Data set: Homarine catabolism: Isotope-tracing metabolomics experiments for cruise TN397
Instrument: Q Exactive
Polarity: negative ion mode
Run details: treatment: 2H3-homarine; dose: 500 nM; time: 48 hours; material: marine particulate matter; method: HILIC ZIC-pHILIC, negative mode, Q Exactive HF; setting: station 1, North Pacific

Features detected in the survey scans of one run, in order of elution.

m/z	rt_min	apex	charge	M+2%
216.089	10.99	5.8e4	-	-
138.030	10.99	5.6e4	-	-
132.867	10.99	5.0e4	-	-
210.078	10.99	4.8e4	-	-
143.035	10.99	4.3e4	-	-
228.089	10.99	4.2e4	-	-
286.912	11.01	1.3e5	-	-
61.027	11.01	9.2e4	-	-
198.078	11.01	8.1e4	-	-
167.836	11.01	5.9e4	-	-
130.027	11.01	5.2e4	-	-
107.037	11.01	4.9e4	-	-
156.056	11.01	4.5e4	-	-
61.036	11.02	8.1e4	-	-
211.912	11.02	5.0e4	-	-
214.080	11.04	7.5e4	-	-
184.062	11.04	6.1e4	-	-
150.030	11.04	4.2e4	-	-
143.071	11.04	4.0e4	-	-
213.074	11.05	8.0e4	-	-
195.051	11.07	7.1e4	-	-
228.070	11.08	4.7e4	-	-
183.067	11.08	4.1e4	-	-
154.061	11.10	9.8e4	-	-
140.965	11.10	6.7e4	-	-
108.039	11.10	6.1e4	-	-
194.939	11.10	4.0e4	-	-
288.909	11.11	6.4e4	-	-
321.050	11.13	5.7e4	-	-
122.035	11.14	2.5e5	-	-
134.960	11.14	8.1e4	-	-
132.983	11.14	6.7e4	-	-
119.060	11.14	6.3e4	-	-
80.011	11.14	4.5e4	-	-
112.039	11.14	4.0e4	-	-
232.925	11.16	7.8e4	-	-
91.039	11.16	4.7e4	-	-
191.093	11.16	4.7e4	-	-
135.970	11.16	4.6e4	-	-
95.975	11.17	2.6e5	-	-
154.947	11.17	2.4e5	-	-
174.954	11.17	9.3e4	-	-
165.040	11.17	8.5e4	-	-
235.954	11.17	7.9e4	-	-
215.033	11.17	4.9e4	-	-
152.970	11.17	4.3e4	-	-
148.961	11.19	5.4e4	-	-
76.003	11.21	7.3e4	-	-
312.130	11.22	7.3e4	-	-
166.062	11.22	5.0e4	-	-
145.013	11.22	4.8e4	-	-
173.957	11.24	8.9e4	-	-
77.968	11.24	4.9e4	-	-
156.943	11.24	4.5e4	-	-
85.028	11.25	3.9e5	-	-
178.036	11.25	7.2e4	-	-
158.046	11.25	4.9e4	-	-
134.894	11.27	1.3e5	-	-
72.008	11.27	5.4e4	-	-
191.056	11.27	4.1e4	-	-
193.014	11.29	5.0e4	-	-
151.062	11.29	4.9e4	-	-
441.038	11.30	2.3e5	-	-
280.104	11.30	7.5e4	-	-
99.044	11.30	4.4e4	-	-
91.021	11.32	1.9e5	-	-
161.083	11.32	7.3e4	-	-
61.043	11.32	5.3e4	-	-
82.960	11.32	5.2e4	-	-
289.054	11.33	1.7e5	-	-
557.135	11.33	1.2e5	-	-
269.085	11.33	1.1e5	-	-
289.042	11.33	9.6e4	-	-
237.062	11.33	7.3e4	-	-
366.998	11.33	6.5e4	-	-
165.077	11.33	5.5e4	-	-
116.006	11.33	5.3e4	-	-
162.067	11.35	1.6e5	-	-
189.078	11.35	1.6e5	-	-
144.056	11.35	1.5e5	-	-
172.062	11.35	1.2e5	-	-
173.083	11.35	1.1e5	-	-
133.040	11.35	1.0e5	-	-
133.059	11.35	9.1e4	-	-
216.089	11.35	8.7e4	-	-
190.073	11.35	7.1e4	-	-
84.027	11.35	6.7e4	-	-
185.083	11.35	6.1e4	-	-
200.094	11.35	5.8e4	-	-
191.093	11.35	5.6e4	-	-
137.046	11.35	5.1e4	-	-
116.034	11.35	5.1e4	-	-
164.082	11.35	4.7e4	-	-
150.030	11.35	4.3e4	-	-
108.056	11.36	1.1e5	-	-
140.046	11.38	8.4e4	-	-
88.039	11.38	7.7e4	-	-
171.138	11.38	5.4e4	-	-
135.030	11.38	5.4e4	-	-
99.969	11.38	4.2e4	-	-
61.002	11.39	2.8e5	-	-
122.035	11.39	2.8e5	-	-
108.019	11.39	2.0e5	-	-
69.008	11.39	1.3e5	-	-
164.046	11.39	6.3e4	-	-
139.050	11.39	5.0e4	-	-
115.039	11.41	2.6e5	-	-
135.055	11.41	9.8e4	-	-
94.029	11.41	9.2e4	-	-
166.062	11.41	5.5e4	-	-
73.016	11.41	5.3e4	-	-
127.050	11.44	8.0e4	-	-
98.035	11.44	5.7e4	-	-
142.040	11.44	4.9e4	-	-
199.170	11.44	4.4e4	-	-
173.045	11.46	4.9e5	1	-
131.045	11.46	1.1e5	-	-
195.051	11.46	8.0e4	-	-
203.056	11.46	4.7e4	-	-
152.046	11.47	9.8e4	-	-
160.062	11.47	8.4e4	-	-
158.046	11.47	6.5e4	-	-
150.030	11.47	6.2e4	-	-
110.024	11.47	4.9e4	-	-
205.072	11.47	4.3e4	-	-
183.067	11.47	4.1e4	-	-
154.061	11.47	4.1e4	-	-
129.055	11.49	8.6e4	-	-
210.078	11.50	4.9e4	-	-
146.055	11.50	4.8e4	-	-
140.965	11.52	6.6e4	-	-
143.035	11.52	4.9e4	-	-
162.078	11.52	4.5e4	-	-
219.051	11.53	1.2e5	-	-
113.023	11.53	5.3e4	-	-
120.056	11.55	4.0e5	-	-
86.024	11.55	2.5e5	-	-
137.035	11.55	1.3e5	-	-
214.081	11.55	1.3e5	-	-
134.071	11.55	9.8e4	-	-
120.019	11.55	9.2e4	-	-
187.062	11.55	9.0e4	-	-
146.035	11.55	8.8e4	-	-
148.961	11.55	6.4e4	-	-
126.030	11.55	5.7e4	-	-
148.062	11.55	4.3e4	-	-
132.983	11.56	9.5e4	-	-
61.027	11.56	9.3e4	-	-
318.096	11.58	7.9e4	-	-
129.030	11.58	5.5e4	-	-
112.998	11.59	2.0e5	-	-
161.045	11.59	1.3e5	-	-
171.006	11.59	1.0e5	-	-
152.970	11.59	7.8e4	-	-
87.019	11.59	7.4e4	-	-
150.937	11.59	5.6e4	-	-
228.070	11.59	4.9e4	-	-
76.987	11.61	1.7e5	-	-
175.062	11.61	1.6e5	-	-
146.072	11.61	1.2e5	-	-
135.067	11.61	8.9e4	-	-
68.024	11.61	6.9e4	-	-
112.039	11.61	6.7e4	-	-
92.032	11.61	6.4e4	-	-
85.040	11.61	4.8e4	-	-
71.013	11.62	4.9e5	-	-
213.074	11.62	1.0e5	-	-
134.972	11.62	5.6e4	-	-
61.036	11.64	1.2e5	-	-
82.960	11.64	8.0e4	-	-
188.057	11.64	5.3e4	-	-
61.115	11.65	2.6e5	-	-
143.107	11.65	1.7e5	-	-
94.931	11.65	8.7e4	-	-
211.912	11.65	5.8e4	-	-
95.028	11.65	5.7e4	-	-
93.020	11.65	5.7e4	-	-
134.960	11.67	1.9e5	-	-
100.985	11.67	1.4e5	-	-
441.126	11.67	1.0e5	-	-
205.159	11.67	7.2e4	-	-
61.043	11.67	6.1e4	-	-
313.931	11.67	5.0e4	-	-
144.975	11.67	4.3e4	-	-
123.947	11.67	4.0e4	-	-
158.007	11.68	2.9e5	-	-
288.909	11.68	2.5e5	-	-
104.034	11.68	1.8e5	-	-
194.939	11.68	1.3e5	-	-
119.060	11.68	5.5e4	-	-
162.078	11.68	5.0e4	-	-
226.888	11.68	4.9e4	-	-
174.954	11.70	4.0e5	-	-
61.001	11.70	3.2e5	-	-
209.934	11.70	1.7e5	-	-
233.924	11.70	1.2e5	-	-
364.889	11.70	1.0e5	-	-
63.999	11.70	9.1e4	-	-
234.921	11.70	8.3e4	-	-
211.931	11.70	8.1e4	-	-
287.912	11.70	7.2e4	-	-
92.959	11.70	6.5e4	-	-
94.962	11.70	4.9e4	-	-
310.902	11.72	4.5e5	-	-
292.892	11.72	2.6e5	-	-
156.943	11.72	1.3e5	-	-
210.059	11.72	1.2e5	-	-
77.968	11.72	1.2e5	-	-
212.937	11.72	7.3e4	-	-
370.869	11.72	6.1e4	-	-
132.953	11.72	6.0e4	-	-
203.056	11.72	5.3e4	-	-
366.886	11.72	3.9e4	-	-
286.912	11.73	4.4e5	-	-
249.977	11.73	3.6e5	-	-
194.906	11.73	2.1e5	-	-
214.048	11.73	1.8e5	-	-
155.946	11.73	1.7e5	-	-
147.029	11.73	1.3e5	-	-
130.956	11.73	1.3e5	-	-
78.966	11.73	9.7e4	-	-
311.902	11.73	9.7e4	-	-
174.889	11.73	6.6e4	-	-
312.899	11.73	6.2e4	-	-
195.906	11.73	5.1e4	-	-
212.928	11.73	4.8e4	-	-
141.001	11.75	8.2e4	-	-
75.008	11.76	2.8e5	-	-
108.039	11.76	7.7e4	-	-
164.046	11.76	5.8e4	-	-
95.028	11.76	5.6e4	-	-
164.071	11.78	5.6e4	-	-
91.039	11.78	4.8e4	-	-
117.928	11.78	4.1e4	-	-
119.024	11.79	9.1e4	-	-
89.013	11.79	9.0e4	-	-
160.051	11.79	8.3e4	-	-
200.094	11.79	4.9e4	-	-
121.051	11.81	3.4e5	-	-
99.019	11.81	2.1e5	-	-
65.997	11.81	1.8e5	-	-
138.066	11.81	1.6e5	-	-
177.078	11.81	1.4e5	-	-
346.056	11.81	1.2e5	-	-
94.004	11.81	6.8e4	-	-
135.970	11.81	6.6e4	-	-
104.024	11.81	6.5e4	-	-
100.003	11.81	6.1e4	-	-
73.016	11.81	5.7e4	-	-
216.089	11.81	5.4e4	-	-
95.060	11.81	4.3e4	-	-
66.008	11.84	2.7e5	-	-
149.046	11.84	1.5e5	-	-
116.024	11.84	1.4e5	-	-
84.019	11.84	1.1e5	-	-
198.078	11.84	1.0e5	-	-
188.056	11.84	1.0e5	-	-
76.003	11.84	9.8e4	-	-
135.067	11.84	8.3e4	-	-
160.062	11.84	8.0e4	-	-
165.078	11.84	7.6e4	-	-
137.046	11.84	5.6e4	-	-
171.138	11.84	5.3e4	-	-
191.093	11.84	4.7e4	-	-
136.051	11.85	3.9e5	-	-
120.056	11.85	3.8e5	-	-
133.051	11.85	3.5e5	-	-
163.062	11.85	3.4e5	-	-
122.035	11.85	3.2e5	-	-
110.035	11.85	3.1e5	-	-
157.051	11.85	2.8e5	-	-
116.927	11.85	2.5e5	-	-
171.067	11.85	2.5e5	-	-
150.066	11.85	2.5e5	-	-
159.067	11.85	2.3e5	-	-
90.009	11.85	2.2e5	-	-
186.078	11.85	2.1e5	-	-
114.019	11.85	1.3e5	-	-
113.035	11.85	1.1e5	-	-
139.050	11.85	8.6e4	-	-
61.004	11.85	8.4e4	-	-
202.073	11.85	8.4e4	-	-
140.046	11.85	8.2e4	-	-
123.019	11.85	7.1e4	-	-
166.062	11.85	6.6e4	-	-
158.047	11.85	6.2e4	-	-
98.035	11.85	5.9e4	-	-
151.062	11.85	5.8e4	-	-
142.040	11.85	5.3e4	-	-
161.083	11.85	5.1e4	-	-
112.039	11.85	4.1e4	-	-
93.000	11.87	4.3e4	-	-
228.070	11.88	6.3e4	-	-
174.067	11.88	5.6e4	-	-
138.019	11.90	7.7e4	-	-
82.960	11.90	5.5e4	-	-
137.940	11.92	1.7e5	-	-
248.766	11.93	3.9e4	-	-
61.017	11.95	3.8e5	-	-
170.996	11.95	9.5e4	-	-
61.004	11.95	7.8e4	-	-
151.039	11.95	4.1e4	-	-
61.036	11.96	1.0e5	-	-
135.944	12.01	4.1e5	-	-
122.035	12.01	2.0e5	-	-
61.998	12.01	1.2e5	-	-
320.011	12.02	2.0e5	-	-
214.081	12.02	9.1e4	-	-
202.003	12.02	7.6e4	-	-
88.003	12.04	1.4e5	-	-
167.057	12.04	5.6e4	-	-
109.941	12.04	4.9e4	-	-
168.027	12.05	2.1e5	-	-
283.265	12.05	1.1e5	-	-
315.081	12.05	6.5e4	-	-
129.018	12.05	4.7e4	-	-
194.997	12.07	2.3e5	-	-
186.025	12.07	1.2e5	-	-
315.069	12.07	8.5e4	-	-
91.039	12.07	5.2e4	-	-
112.014	12.08	5.5e4	-	-
157.011	12.08	5.2e4	-	-
216.089	12.08	4.8e4	-	-
181.014	12.12	1.5e5	-	-
488.162	12.12	7.9e4	-	-
61.006	12.12	4.9e4	-	-
166.061	12.13	5.4e4	-	-
237.124	12.15	1.0e5	-	-
117.091	12.15	5.9e4	-	-
95.028	12.15	4.3e4	-	-
377.086	12.16	1.7e5	-	-
122.035	12.18	1.9e5	-	-
342.113	12.18	1.1e5	-	-
84.027	12.18	4.1e4	-	-
167.057	12.22	4.6e4	-	-
61.037	12.25	6.5e4	-	-
135.067	12.25	5.1e4	-	-
66.008	12.29	2.2e5	-	-
131.082	12.29	6.3e4	-	-
98.035	12.29	4.8e4	-	-
150.937	12.29	4.7e4	-	-
162.078	12.30	4.4e4	-	-
135.030	12.30	4.1e4	-	-
152.970	12.32	5.8e4	-	-
174.961	12.32	4.5e4	-	-
93.000	12.32	4.0e4	-	-
122.035	12.33	2.3e5	-	-
121.040	12.33	1.6e5	-	-
235.954	12.33	1.1e5	-	-
161.083	12.33	8.3e4	-	-
84.019	12.33	7.4e4	-	-
133.059	12.33	7.3e4	-	-
183.067	12.33	7.1e4	-	-
139.050	12.33	5.5e4	-	-
82.960	12.33	5.1e4	-	-
212.938	12.33	4.9e4	-	-
164.046	12.33	4.6e4	-	-
210.078	12.33	4.4e4	-	-
156.056	12.33	4.3e4	-	-
78.918	12.35	9.7e4	-	-
61.036	12.35	8.6e4	-	-
61.027	12.35	8.5e4	-	-
61.009	12.36	4.9e4	-	-
169.098	12.36	4.5e4	-	-
95.060	12.36	4.0e4	-	-
115.050	12.38	4.2e4	-	-
161.045	12.40	1.0e5	-	-
154.011	12.40	5.2e4	-	-
61.115	12.41	2.2e5	-	-
88.039	12.41	1.7e5	-	-
61.005	12.41	9.2e4	-	-
187.024	12.41	5.5e4	-	-
110.024	12.41	5.2e4	-	-
135.067	12.41	4.3e4	-	-
194.939	12.43	5.6e4	-	-
172.010	12.44	6.4e4	-	-
165.077	12.44	4.0e4	-	-
61.002	12.46	2.6e5	-	-
159.029	12.46	8.6e4	-	-
61.027	12.47	8.0e4	-	-
430.129	12.47	5.7e4	-	-
61.017	12.50	4.0e5	-	-
199.170	12.52	4.6e4	-	-
191.056	12.52	4.4e4	-	-
429.125	12.54	2.5e5	-	-
100.003	12.57	5.2e4	-	-
61.998	12.58	1.1e5	-	-
76.003	12.58	7.4e4	-	-
61.037	12.60	6.4e4	-	-
161.083	12.60	5.8e4	-	-
98.035	12.60	5.2e4	-	-
166.062	12.60	5.2e4	-	-
200.094	12.60	4.8e4	-	-
150.030	12.61	4.0e4	-	-
136.051	12.63	2.3e5	-	-
135.970	12.63	4.6e4	-	-
108.039	12.63	4.3e4	-	-
82.040	12.65	4.0e5	-	-
138.030	12.65	5.5e4	-	-
184.062	12.65	5.3e4	-	-
